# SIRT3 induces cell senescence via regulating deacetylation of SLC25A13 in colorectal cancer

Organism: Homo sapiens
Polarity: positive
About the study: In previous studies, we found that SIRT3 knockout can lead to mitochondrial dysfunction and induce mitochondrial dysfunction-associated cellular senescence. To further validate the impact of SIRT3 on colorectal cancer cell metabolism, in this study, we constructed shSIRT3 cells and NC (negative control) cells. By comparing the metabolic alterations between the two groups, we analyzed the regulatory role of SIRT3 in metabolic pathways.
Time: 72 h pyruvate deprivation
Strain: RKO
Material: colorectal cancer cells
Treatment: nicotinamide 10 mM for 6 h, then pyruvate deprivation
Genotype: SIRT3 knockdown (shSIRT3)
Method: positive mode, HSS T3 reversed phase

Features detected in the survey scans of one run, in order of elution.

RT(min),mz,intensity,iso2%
0.11,115.0751,6.2e5,-
0.42,115.0750,5.6e5,-
0.50,115.0750,5.5e5,-
0.64,115.0750,5.5e5,-
0.99,136.9526,1.4e6,-
1.00,115.0751,6.1e5,-
1.03,128.0133,6.5e5,-
1.03,204.9275,5.3e5,-
1.03,202.9792,3.9e5,-
1.03,102.1151,3.6e5,-
1.03,255.9375,3.1e5,-
1.03,232.9219,3.0e5,-
1.05,227.9433,8.5e5,-
1.05,123.0401,7.0e5,-
1.05,221.1480,6.8e5,-
1.05,234.1800,6.3e5,-
1.05,189.0235,4.4e5,-
1.05,184.9688,4.2e5,-
1.05,190.9878,4.0e5,-
1.05,130.6016,4.0e5,-
1.05,109.5967,3.3e5,-
1.06,156.0134,5.1e6,12
1.06,111.0093,4.9e6,-
1.06,170.0654,3.7e6,12
1.06,175.0443,3.4e6,15
1.06,118.0347,2.4e6,18
1.06,159.0495,2.4e6,18
1.06,163.0443,2.4e6,-
1.06,168.0498,2.3e6,-
1.06,127.0236,2.0e6,-
1.06,152.0353,2.0e6,-
1.06,117.0394,1.9e6,-
1.06,169.0451,1.7e6,-
1.06,200.9719,1.7e6,-
1.06,235.9726,1.4e6,25
1.06,249.9243,1.3e6,-
1.06,221.9296,1.3e6,-
1.06,142.0343,1.1e6,-
1.06,193.0549,9.9e5,-
1.06,83.0149,8.7e5,-
1.06,83.0377,8.7e5,-
1.06,91.5425,8.3e5,-
1.06,83.5361,8.0e5,-
1.06,84.0116,7.9e5,-
1.06,188.0759,7.8e5,-
1.06,185.0651,7.1e5,-
1.06,148.0503,6.9e5,-
1.06,244.9454,6.4e5,-
1.06,198.0602,6.2e5,-
1.06,187.0807,5.6e5,-
1.06,179.5897,4.9e5,-
1.06,258.9884,4.9e5,-
1.06,208.9538,4.7e5,-
1.06,179.0392,4.4e5,-
1.06,186.0603,4.0e5,-
1.06,251.1588,4.0e5,-
1.06,132.0763,4.0e5,-
1.06,317.8989,3.5e5,-
1.06,157.0338,3.3e5,-
1.06,191.0391,3.3e5,-
1.06,182.9614,2.9e5,-
1.06,288.9543,2.9e5,-
1.07,89.1075,3.8e6,-
1.07,174.0240,2.9e6,16
1.07,241.9983,2.6e6,34
1.07,114.9874,2.5e6,15
1.07,124.0143,2.3e6,-
1.07,133.9985,2.1e6,-
1.07,147.0244,1.7e6,-
1.07,165.0600,1.6e6,-
1.07,177.0236,1.4e6,-
1.07,201.0962,1.1e6,-
1.07,77.0087,9.8e5,-
1.07,119.0187,9.1e5,-
1.07,162.0294,9.0e5,-
1.07,135.0496,7.1e5,-
1.07,203.0754,7.0e5,-
1.07,159.0131,6.4e5,-
1.07,261.0292,5.7e5,-
1.07,231.0338,5.6e5,-
1.07,94.0452,5.5e5,-
1.07,160.0448,4.8e5,-
1.07,170.0290,4.7e5,-
1.07,99.0291,4.6e5,-
1.07,132.0136,3.9e5,-
1.07,95.0190,3.6e5,-
1.07,173.0287,3.6e5,-
1.07,188.0394,2.9e5,-
1.09,133.0966,2.9e6,-
1.09,286.9569,6.4e5,-
1.09,129.1018,4.4e5,-
1.09,202.9696,4.0e5,-
1.09,146.1704,3.9e5,-
1.09,400.9364,3.4e5,-
1.09,79.0062,3.3e5,-
1.10,112.1119,4.8e6,-
1.10,115.0387,1.4e6,-
1.10,215.0867,7.3e5,-
1.10,146.1583,4.2e5,-
1.10,115.0863,3.6e5,-
1.12,203.2221,2.6e6,-
1.12,318.9357,2.4e6,-
1.12,268.9591,2.4e6,-
1.12,386.9227,2.1e6,-
1.12,154.9794,1.8e6,-
1.12,522.8971,1.4e6,-
1.12,658.8705,1.1e6,-
1.12,136.9690,8.5e5,-
1.12,253.9082,7.1e5,-
1.12,243.9405,6.0e5,-
1.12,177.9953,4.6e5,-
1.12,146.1588,4.5e5,-
1.12,455.9110,4.3e5,-
1.13,206.9536,1.4e6,-
1.13,205.9564,1.1e6,-
1.13,726.8572,1.0e6,-
1.13,590.8835,1.0e6,-
1.13,794.8441,7.1e5,-
1.13,862.8321,6.5e5,-
1.13,590.3830,3.3e5,-
1.14,884.8262,2.4e6,19
1.14,288.9167,1.4e6,-
1.14,623.8753,1.3e6,-
1.14,657.8690,1.3e6,-
1.14,226.9614,8.3e5,-
1.14,124.0729,8.2e5,-
1.14,895.8234,8.0e5,-
1.14,801.8297,7.6e5,-
1.14,597.8683,6.1e5,-
1.14,137.0931,5.7e5,-
1.14,726.3572,4.2e5,-
1.14,225.9135,4.0e5,-
1.14,82.0266,3.5e5,-
1.14,185.1140,3.4e5,-
1.16,544.8913,5.2e6,15
1.16,612.8781,4.2e6,-
1.16,680.8652,4.0e6,18
1.16,748.8521,3.4e6,19
1.16,816.8391,2.7e6,-
1.16,952.8135,1.3e6,-
1.16,589.8817,1.3e6,-
1.16,767.8365,1.0e6,-
1.16,631.8623,9.1e5,-
1.16,147.1616,8.4e5,-
1.16,155.0308,8.1e5,-
1.16,614.8769,7.0e5,-
1.16,832.8131,7.0e5,-
1.16,1020.8006,6.6e5,-
1.16,154.0469,6.1e5,-
1.16,696.8391,5.8e5,-
1.16,209.0775,5.6e5,-
1.16,178.0581,4.7e5,-
1.16,293.2071,4.7e5,-
1.16,794.3437,4.1e5,-
1.16,187.0569,3.9e5,-
1.16,193.1302,3.4e5,-
1.16,179.0671,3.4e5,-
1.16,900.8000,3.4e5,-
1.16,379.9142,3.0e5,-
1.17,191.0757,4.8e6,-
1.17,974.8079,4.6e6,-
1.17,668.8660,4.6e6,-
1.17,600.8790,4.5e6,-
1.17,786.8203,4.2e6,-
1.17,676.8527,4.0e6,-
1.17,642.8594,3.9e6,-
1.17,608.8660,3.8e6,-
1.17,854.8073,3.7e6,-
1.17,574.8724,3.6e6,-
1.17,736.8528,3.5e6,-
1.17,744.8399,3.3e6,-
1.17,327.0498,2.5e6,-
1.17,812.8271,2.4e6,-
1.17,532.8923,2.2e6,-
1.17,922.7947,2.1e6,-
1.17,177.0601,2.0e6,-
1.17,394.8721,1.9e6,-
1.17,424.8908,1.7e6,-
1.17,168.1464,1.6e6,-
1.17,531.0110,1.4e6,-
1.17,691.8622,1.3e6,-
1.17,759.8489,1.3e6,-
1.17,356.9038,1.2e6,-
1.17,106.0263,1.1e6,-
1.17,463.0239,1.1e6,-
1.17,793.8422,1.1e6,-
1.17,259.0627,1.1e6,-
1.17,313.0341,1.0e6,-
1.17,301.1395,9.3e5,-
1.17,703.3609,9.0e5,-
1.17,745.3421,8.5e5,-
1.17,598.9978,8.2e5,-
1.17,567.3873,8.2e5,-
1.17,997.8028,7.9e5,-
1.17,395.0369,7.8e5,-
1.17,140.0312,7.4e5,-
1.17,555.8881,7.0e5,-
1.17,929.8164,6.6e5,-
1.17,666.9852,6.6e5,-
1.17,963.8105,6.0e5,-
